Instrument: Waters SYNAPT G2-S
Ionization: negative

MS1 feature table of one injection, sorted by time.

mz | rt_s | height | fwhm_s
102.972 | 281 | 8.8e2 | 20
822.786 | 281 | 4.8e2 | 7
225.113 | 281 | 4.4e2 | 22
698.659 | 282 | 1.5e3 | 31
602.859 | 282 | 8.0e2 | 17
476.841 | 282 | 7.3e2 | 31
351.251 | 282 | 6.6e2 | 22
533.833 | 282 | 6.1e2 | 9
231.123 | 282 | 6.1e2 | 47
497.176 | 282 | 5.4e2 | 19
175.098 | 282 | 5.2e2 | 12
709.649 | 282 | 5.1e2 | 26
376.085 | 282 | 4.7e2 | 36
347.001 | 282 | 4.2e2 | 10
760.820 | 282 | 4.0e2 | 14
437.851 | 282 | 4.0e2 | 7
283.081 | 283 | 6.2e2 | 12
648.821 | 283 | 6.0e2 | 7
261.890 | 283 | 5.5e2 | 48
268.868 | 283 | 4.8e2 | 7
447.840 | 283 | 4.6e2 | 14
102.949 | 283 | 4.5e2 | 26
260.916 | 283 | 4.0e2 | 9
458.877 | 284 | 8.5e2 | 9
243.069 | 284 | 6.3e2 | 59
180.924 | 284 | 5.4e2 | 9
221.081 | 284 | 4.4e2 | 13
452.875 | 284 | 4.2e2 | 9
299.111 | 285 | 7.0e2 | 34
248.901 | 285 | 6.4e2 | 29
489.800 | 285 | 5.8e2 | 22
301.128 | 285 | 5.6e2 | 17
487.076 | 285 | 5.2e2 | 6
556.880 | 285 | 4.4e2 | 12
399.867 | 285 | 4.3e2 | 17
134.007 | 286 | 1.1e3 | 11
596.845 | 286 | 9.4e2 | 92
405.074 | 286 | 7.7e2 | 45
344.997 | 286 | 5.0e2 | 9
281.951 | 288 | 1.0e3 | 9
374.905 | 288 | 9.3e2 | 67
435.993 | 288 | 6.7e2 | 18
292.889 | 288 | 5.2e2 | 12
160.923 | 288 | 4.8e2 | 17
492.805 | 288 | 4.3e2 | 8
311.111 | 289 | 1.2e3 | 59
186.939 | 289 | 4.5e2 | 5
527.180 | 290 | 5.3e2 | 24
308.913 | 290 | 5.2e2 | 11
281.249 | 290 | 4.9e2 | 19
660.816 | 290 | 4.5e2 | 8
644.848 | 291 | 9.1e2 | 20
311.934 | 291 | 6.3e2 | 40
181.977 | 291 | 6.0e2 | 14
678.793 | 291 | 4.6e2 | 10
612.812 | 291 | 4.2e2 | 24
121.030 | 292 | 1.1e3 | 15
473.061 | 292 | 6.5e2 | 103
362.851 | 292 | 5.0e2 | 11
700.656 | 292 | 4.5e2 | 14
244.880 | 292 | 4.0e2 | 7
485.022 | 293 | 1.5e3 | 113
186.989 | 293 | 1.2e3 | 10
308.916 | 293 | 6.1e2 | 35
297.900 | 293 | 6.1e2 | 6
228.961 | 293 | 4.8e2 | 20
301.165 | 294 | 5.4e2 | 18
300.911 | 294 | 4.7e2 | 19
682.965 | 294 | 4.7e2 | 20
335.890 | 294 | 4.2e2 | 14
650.865 | 295 | 1.5e3 | 74
376.905 | 295 | 6.5e2 | 32
275.059 | 295 | 6.2e2 | 16
465.847 | 295 | 5.4e2 | 34
475.076 | 295 | 4.6e2 | 8
216.944 | 295 | 4.2e2 | 24
436.877 | 295 | 4.0e2 | 12
281.062 | 296 | 1.4e3 | 99
497.818 | 296 | 6.2e2 | 42
117.929 | 296 | 5.1e2 | 44
291.111 | 296 | 5.1e2 | 9
738.826 | 296 | 4.7e2 | 9
134.866 | 297 | 5.5e2 | 59
496.948 | 297 | 4.0e2 | 13
358.935 | 299 | 6.1e2 | 12
447.841 | 299 | 4.6e2 | 11
786.834 | 299 | 4.1e2 | 18
332.921 | 299 | 4.0e2 | 13
534.874 | 300 | 7.3e2 | 86
515.894 | 300 | 5.2e2 | 19
351.104 | 300 | 4.4e2 | 8
240.929 | 301 | 8.6e2 | 64
390.897 | 301 | 6.6e2 | 20
329.872 | 301 | 4.8e2 | 15
237.077 | 302 | 9.3e2 | 7
120.046 | 302 | 8.3e2 | 22
488.892 | 302 | 6.4e2 | 55
192.929 | 302 | 5.7e2 | 22
385.189 | 302 | 5.4e2 | 22
224.999 | 302 | 5.4e2 | 38
246.077 | 302 | 4.8e2 | 9
322.865 | 302 | 4.7e2 | 29
276.050 | 302 | 4.6e2 | 18
666.835 | 302 | 4.3e2 | 17
361.048 | 303 | 5.5e2 | 31
118.967 | 303 | 5.5e2 | 35
383.205 | 303 | 4.7e2 | 20
583.882 | 303 | 4.4e2 | 19
196.906 | 303 | 4.3e2 | 29
546.992 | 304 | 8.3e2 | 71
275.062 | 304 | 6.8e2 | 7
459.193 | 304 | 4.3e2 | 12
553.009 | 305 | 1.3e3 | 110
208.097 | 305 | 5.3e2 | 7
186.114 | 305 | 5.0e2 | 20
670.845 | 305 | 4.8e2 | 14
290.885 | 305 | 4.3e2 | 14
164.035 | 306 | 1.9e3 | 18
245.012 | 306 | 7.0e2 | 49
324.897 | 306 | 5.4e2 | 14
407.089 | 306 | 4.7e2 | 14
136.041 | 307 | 8.0e2 | 76
210.950 | 307 | 7.5e2 | 41
160.977 | 307 | 4.8e2 | 43
362.852 | 308 | 4.7e2 | 10
458.879 | 310 | 6.0e2 | 36
127.015 | 310 | 5.6e2 | 11
364.067 | 310 | 5.3e2 | 23
375.063 | 310 | 4.8e2 | 12
162.894 | 310 | 4.2e2 | 10
327.142 | 311 | 1.4e3 | 26
392.884 | 311 | 7.8e2 | 103
253.069 | 311 | 5.6e2 | 8
292.890 | 311 | 4.4e2 | 15
181.976 | 311 | 4.3e2 | 18
208.062 | 312 | 7.6e2 | 15
146.091 | 312 | 6.2e2 | 57
323.110 | 312 | 5.8e2 | 11
528.853 | 312 | 5.4e2 | 6
270.103 | 312 | 5.0e2 | 24
284.119 | 312 | 5.0e2 | 32
334.030 | 312 | 4.7e2 | 19
99.926 | 312 | 4.6e2 | 15
388.911 | 312 | 4.3e2 | 11
301.165 | 312 | 4.1e2 | 13
696.981 | 312 | 4.0e2 | 18
290.889 | 313 | 9.1e2 | 17
561.008 | 313 | 8.3e2 | 80
358.936 | 313 | 4.8e2 | 21
222.961 | 313 | 4.8e2 | 30
478.844 | 313 | 4.7e2 | 11
87.009 | 313 | 4.4e2 | 31
562.897 | 314 | 4.8e2 | 11
141.093 | 314 | 4.3e2 | 17
614.979 | 315 | 6.5e2 | 129
231.160 | 315 | 6.1e2 | 15
1174.446 | 315 | 5.0e2 | 13
578.866 | 315 | 4.9e2 | 13
448.948 | 315 | 4.6e2 | 13
335.027 | 315 | 4.2e2 | 11
385.188 | 315 | 4.2e2 | 9
343.032 | 316 | 1.4e3 | 79
280.966 | 316 | 1.0e3 | 29
134.061 | 316 | 6.8e2 | 40
476.841 | 316 | 6.3e2 | 32
180.924 | 316 | 6.0e2 | 33
262.928 | 316 | 5.8e2 | 24
408.853 | 316 | 5.6e2 | 15
664.833 | 316 | 5.2e2 | 15
355.007 | 316 | 5.1e2 | 15
786.843 | 316 | 4.9e2 | 14
102.949 | 316 | 4.9e2 | 25
459.195 | 316 | 4.6e2 | 12
212.979 | 317 | 1.0e3 | 27
530.865 | 317 | 5.1e2 | 21
181.087 | 317 | 4.6e2 | 17
189.113 | 317 | 4.6e2 | 11
259.154 | 318 | 1.3e3 | 64
308.916 | 318 | 5.4e2 | 43
602.987 | 318 | 5.3e2 | 9
589.895 | 318 | 5.1e2 | 14
634.798 | 319 | 5.9e2 | 16
1115.948 | 319 | 4.9e2 | 9
207.931 | 319 | 4.9e2 | 8
187.041 | 319 | 4.7e2 | 23
276.948 | 319 | 4.3e2 | 7
465.846 | 319 | 4.1e2 | 17
654.843 | 320 | 1.0e3 | 42
237.112 | 320 | 4.6e2 | 7
300.902 | 322 | 6.6e2 | 13
192.067 | 322 | 4.7e2 | 30
268.868 | 322 | 4.7e2 | 10
444.867 | 323 | 1.1e3 | 45
217.108 | 323 | 7.6e2 | 18
618.825 | 323 | 5.5e2 | 26
247.119 | 323 | 5.3e2 | 14
327.130 | 323 | 5.1e2 | 7
318.953 | 323 | 4.6e2 | 13
641.202 | 323 | 4.1e2 | 12
237.076 | 324 | 6.8e2 | 12
308.890 | 324 | 5.4e2 | 22
644.848 | 324 | 5.2e2 | 12
176.960 | 324 | 4.5e2 | 11
86.987 | 324 | 4.4e2 | 22
342.196 | 324 | 4.4e2 | 12
225.113 | 324 | 4.0e2 | 15
325.126 | 325 | 9.3e2 | 50
315.106 | 325 | 5.7e2 | 20
380.986 | 325 | 5.6e2 | 69
160.977 | 325 | 5.3e2 | 37
339.181 | 325 | 5.1e2 | 11
267.122 | 325 | 5.1e2 | 11
390.889 | 325 | 4.8e2 | 14
337.088 | 325 | 4.2e2 | 66
468.895 | 326 | 5.5e2 | 11
462.876 | 326 | 4.7e2 | 10
119.054 | 326 | 4.5e2 | 16
838.021 | 327 | 1.5e3 | 5
207.012 | 327 | 1.2e3 | 9
325.163 | 327 | 7.4e2 | 22
175.098 | 327 | 7.1e2 | 17
329.064 | 327 | 5.1e2 | 12
837.352 | 328 | 7.4e2 | 8
487.077 | 328 | 7.1e2 | 23
1110.985 | 328 | 6.6e2 | 5
411.019 | 329 | 1.1e3 | 93
498.826 | 329 | 5.6e2 | 34
329.872 | 329 | 5.3e2 | 16
132.868 | 329 | 4.7e2 | 25
319.141 | 329 | 4.4e2 | 8
311.934 | 330 | 5.4e2 | 16
240.871 | 330 | 5.3e2 | 9
290.064 | 330 | 5.1e2 | 53
570.889 | 330 | 4.7e2 | 11
416.893 | 330 | 4.5e2 | 16
1195.930 | 330 | 4.3e2 | 9
1184.937 | 331 | 8.1e2 | 13
261.159 | 331 | 6.4e2 | 8
285.095 | 331 | 6.2e2 | 19
246.038 | 331 | 5.9e2 | 50
1194.925 | 331 | 5.7e2 | 8
510.880 | 331 | 5.6e2 | 25
375.063 | 331 | 5.6e2 | 22
341.864 | 331 | 4.5e2 | 9
292.889 | 331 | 4.4e2 | 11
160.041 | 333 | 1.9e3 | 13
1183.935 | 333 | 1.1e3 | 18
766.974 | 333 | 8.4e2 | 10
270.104 | 333 | 5.5e2 | 35
507.035 | 333 | 5.2e2 | 9
187.041 | 333 | 4.5e2 | 7
1172.945 | 334 | 1.6e3 | 11
172.958 | 334 | 1.4e3 | 166
182.989 | 334 | 5.8e2 | 27
353.159 | 334 | 5.3e2 | 15
531.139 | 334 | 5.1e2 | 29
184.950 | 334 | 5.1e2 | 34
393.103 | 335 | 8.8e2 | 13
287.044 | 335 | 8.7e2 | 66
429.035 | 335 | 8.2e2 | 27
491.003 | 335 | 5.1e2 | 8
358.935 | 335 | 5.0e2 | 8
459.195 | 335 | 4.8e2 | 7
459.084 | 335 | 4.7e2 | 9
688.983 | 335 | 4.6e2 | 20
716.811 | 335 | 4.5e2 | 10
343.128 | 336 | 1.1e3 | 13
580.842 | 336 | 6.5e2 | 11
463.153 | 336 | 5.0e2 | 51
381.152 | 336 | 4.7e2 | 12
497.022 | 336 | 4.1e2 | 8
202.049 | 337 | 9.5e2 | 21
323.159 | 337 | 9.3e2 | 19
303.135 | 337 | 7.6e2 | 18
461.088 | 337 | 7.0e2 | 5
203.046 | 337 | 6.7e2 | 63
355.031 | 337 | 5.9e2 | 23
235.098 | 337 | 4.9e2 | 50
145.931 | 337 | 4.8e2 | 9
440.971 | 337 | 4.5e2 | 6
284.121 | 337 | 4.2e2 | 7
102.949 | 337 | 4.1e2 | 8
321.145 | 338 | 1.4e3 | 16
291.108 | 338 | 9.7e2 | 18
250.965 | 338 | 6.8e2 | 31
344.936 | 338 | 6.6e2 | 31
270.036 | 338 | 6.4e2 | 12
408.856 | 338 | 4.9e2 | 12
325.117 | 339 | 1.7e3 | 16
136.077 | 339 | 1.3e3 | 13
214.078 | 339 | 1.3e3 | 64
389.132 | 339 | 1.2e3 | 17
313.090 | 339 | 1.1e3 | 14
323.107 | 339 | 6.7e2 | 7
277.155 | 339 | 6.1e2 | 8
209.080 | 339 | 5.5e2 | 15
243.055 | 339 | 5.0e2 | 14
331.039 | 340 | 1.6e3 | 7
257.034 | 340 | 1.2e3 | 7
111.082 | 340 | 9.9e2 | 7
399.025 | 340 | 9.7e2 | 8
467.012 | 340 | 8.1e2 | 6
613.140 | 340 | 4.8e2 | 13
150.938 | 340 | 4.2e2 | 34
535.001 | 341 | 8.7e2 | 7
628.995 | 341 | 8.0e2 | 89
236.094 | 341 | 6.9e2 | 44
1115.446 | 341 | 6.4e2 | 11
262.927 | 341 | 5.3e2 | 23
1110.987 | 342 | 8.8e2 | 11
276.948 | 342 | 5.4e2 | 25
322.914 | 342 | 5.4e2 | 29
369.188 | 342 | 5.2e2 | 9
324.899 | 342 | 5.0e2 | 8
602.861 | 343 | 5.8e2 | 37
494.910 | 343 | 5.4e2 | 37
117.929 | 343 | 4.9e2 | 7
184.950 | 343 | 4.4e2 | 16
176.960 | 343 | 4.3e2 | 16
232.924 | 345 | 1.2e3 | 180
329.064 | 345 | 6.3e2 | 15
545.154 | 345 | 6.2e2 | 49
350.051 | 345 | 4.9e2 | 7
618.828 | 345 | 4.2e2 | 10
1016.408 | 346 | 1.1e3 | 9
1027.900 | 346 | 7.7e2 | 6
604.870 | 346 | 5.0e2 | 14
118.967 | 347 | 7.6e2 | 14
395.166 | 347 | 5.2e2 | 19
222.114 | 347 | 5.1e2 | 6
361.048 | 348 | 7.2e2 | 34
265.118 | 348 | 6.7e2 | 25
229.108 | 348 | 6.2e2 | 13
1038.889 | 348 | 5.8e2 | 5
195.913 | 348 | 5.6e2 | 11
368.889 | 348 | 4.8e2 | 18
440.973 | 348 | 4.4e2 | 8
510.879 | 348 | 4.4e2 | 11
284.119 | 349 | 6.9e2 | 30
229.052 | 349 | 6.6e2 | 11
260.918 | 349 | 4.8e2 | 11
287.077 | 349 | 4.5e2 | 16
425.034 | 350 | 1.4e3 | 44
215.037 | 350 | 6.7e2 | 30
395.001 | 350 | 6.6e2 | 33
376.086 | 350 | 6.1e2 | 30
521.914 | 350 | 5.8e2 | 16
376.905 | 350 | 5.8e2 | 35
660.859 | 350 | 5.4e2 | 15
293.062 | 350 | 5.3e2 | 12
423.019 | 350 | 4.7e2 | 7
567.025 | 351 | 1.5e3 | 88
322.903 | 351 | 6.5e2 | 33
702.999 | 351 | 6.3e2 | 55
475.077 | 351 | 4.8e2 | 7
280.118 | 351 | 4.7e2 | 12
197.083 | 351 | 4.5e2 | 16
527.180 | 351 | 4.4e2 | 13
432.054 | 352 | 6.7e2 | 48
323.106 | 352 | 6.4e2 | 5
331.039 | 353 | 1.2e3 | 6
635.011 | 353 | 1.1e3 | 96
196.921 | 353 | 7.8e2 | 51
255.160 | 353 | 5.3e2 | 6
369.115 | 354 | 9.9e2 | 10
298.134 | 354 | 6.8e2 | 34
343.174 | 354 | 6.3e2 | 10
181.976 | 354 | 5.7e2 | 17
341.050 | 354 | 5.3e2 | 14
211.908 | 354 | 5.0e2 | 9
307.079 | 354 | 4.5e2 | 8
239.130 | 354 | 4.4e2 | 5
1182.441 | 355 | 7.5e2 | 4
279.124 | 355 | 6.9e2 | 13
211.097 | 355 | 5.8e2 | 15
447.019 | 355 | 4.5e2 | 8
1076.405 | 357 | 9.0e2 | 8
337.125 | 357 | 5.9e2 | 13
387.127 | 357 | 5.7e2 | 18
576.861 | 357 | 5.2e2 | 9
540.074 | 357 | 5.1e2 | 10
392.849 | 357 | 5.0e2 | 11
226.965 | 357 | 4.9e2 | 13
397.861 | 357 | 4.1e2 | 11
229.941 | 358 | 1.4e3 | 9
361.050 | 358 | 7.5e2 | 22
213.075 | 358 | 7.3e2 | 26
340.869 | 358 | 7.2e2 | 14
309.009 | 358 | 5.0e2 | 19
152.915 | 358 | 4.0e2 | 11
273.170 | 359 | 1.5e3 | 55
551.182 | 359 | 1.5e3 | 8
225.113 | 359 | 7.0e2 | 29
215.165 | 359 | 6.8e2 | 14
459.193 | 359 | 5.8e2 | 18
197.119 | 359 | 5.4e2 | 8
357.190 | 359 | 5.4e2 | 24
145.931 | 359 | 4.5e2 | 7
435.993 | 360 | 8.8e2 | 117
315.140 | 360 | 7.4e2 | 10
